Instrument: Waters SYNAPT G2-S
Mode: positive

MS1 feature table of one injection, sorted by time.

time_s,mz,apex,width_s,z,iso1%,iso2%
457,165.991,4.1e2,93,-,-,-
461,350.253,2.3e3,25,1,38,-
461,473.286,3.4e2,32,-,-,-
465,421.218,2.3e3,12,-,-,-
465,443.199,1.6e3,17,-,-,-
465,495.326,3.9e2,28,-,-,-
465,249.108,3.8e2,23,-,-,-
470,191.179,3.8e3,33,-,-,-
470,237.184,2.0e3,20,-,-,-
470,102.954,2.9e2,80,-,-,-
473,153.067,5.0e2,37,-,-,-
473,311.218,4.0e2,23,-,-,-
473,236.167,3.7e2,25,-,-,-
473,515.291,3.3e2,28,-,-,-
477,337.235,1.9e3,20,-,-,-
477,173.133,1.2e3,20,-,-,-
481,253.141,1.5e3,23,-,-,-
481,237.146,4.3e2,16,-,-,-
481,132.055,2.3e2,44,-,-,-
485,307.187,2.5e3,16,-,-,-
485,339.250,4.0e2,25,-,-,-
485,186.185,2.6e2,40,-,-,-
485,141.067,2.5e2,36,-,-,-
485,226.158,2.4e2,40,-,-,-
485,349.179,2.0e2,31,-,-,-
490,249.182,1.2e3,25,-,-,-
490,175.132,4.2e2,49,-,-,-
490,261.133,3.4e2,28,-,-,-
490,107.967,2.7e2,23,-,-,-
490,352.216,1.9e2,28,-,-,-
493,100.957,1.6e3,105,-,-,-
493,115.964,1.2e3,105,-,-,-
493,436.343,7.0e2,40,-,-,-
493,325.198,4.6e2,43,-,-,-
493,268.300,4.5e2,28,-,-,-
493,341.208,3.1e2,40,-,-,-
493,114.091,2.1e2,35,-,-,-
493,339.176,1.9e2,36,-,-,-
498,299.219,3.0e3,20,-,-,-
498,315.195,2.6e3,23,-,-,-
498,143.959,3.1e2,41,-,-,-
498,317.119,2.7e2,40,-,-,-
498,116.973,2.5e2,56,-,-,-
501,445.313,1.3e3,23,-,-,-
501,329.208,9.4e2,16,-,-,-
501,125.108,2.9e2,56,-,-,-
505,124.964,1.3e3,89,-,-,-
505,385.177,5.6e2,20,-,-,-
505,383.307,3.7e2,23,-,-,-
505,100.075,1.9e2,44,-,-,-
505,112.966,1.9e2,25,-,-,-
509,263.198,1.3e3,25,-,-,-
509,291.191,4.4e2,40,-,-,-
509,157.083,3.8e2,51,-,-,-
509,267.155,3.8e2,36,-,-,-
509,165.113,3.2e2,44,-,-,-
509,339.156,2.9e2,48,-,-,-
509,331.206,2.8e2,32,-,-,-
509,164.921,2.6e2,32,-,-,-
509,221.115,2.6e2,23,-,-,-
513,381.109,2.4e3,12,-,-,-
513,141.983,1.1e3,108,-,-,-
513,105.033,7.3e2,20,-,-,-
513,126.960,5.4e2,76,-,-,-
513,351.253,4.9e2,25,-,-,-
513,100.510,4.3e2,89,-,-,-
513,305.207,3.3e2,71,-,-,-
513,281.207,2.7e2,44,-,-,-
513,441.296,2.6e2,48,-,-,-
513,353.233,2.0e2,32,-,-,-
518,313.234,2.3e3,16,1,21,-
518,133.064,1.1e3,145,-,-,-
518,194.117,7.7e2,80,-,-,-
518,399.249,6.2e2,25,-,-,-
518,177.113,2.9e2,23,-,-,-
518,302.078,2.8e2,25,-,-,-
518,251.162,2.5e2,28,-,-,-
518,255.119,2.5e2,28,-,-,-
521,317.207,4.1e3,16,-,-,-
521,279.192,2.8e3,20,1,18,-
521,149.023,2.6e3,12,-,-,-
521,561.359,1.2e3,28,-,-,-
521,551.317,7.6e2,20,-,-,-
521,295.165,5.3e2,25,-,-,-
521,174.090,4.9e2,61,-,-,-
521,176.117,2.3e2,40,-,-,-
526,277.214,1.4e3,28,1,24,-
526,107.060,1.8e2,15,-,-,-
529,349.234,4.4e2,43,-,-,-
529,216.922,3.8e2,33,-,-,-
529,295.225,2.7e2,45,-,-,-
533,311.125,3.2e2,65,-,-,-
537,815.509,2.4e3,12,-,-,-
537,228.232,2.3e3,32,-,-,-
537,283.223,1.7e3,32,-,-,-
537,327.251,1.5e3,20,-,-,-
537,311.219,1.3e3,28,-,-,-
537,226.158,5.5e2,16,-,-,-
537,251.124,2.5e2,71,-,-,-
541,331.224,3.9e3,12,-,-,-
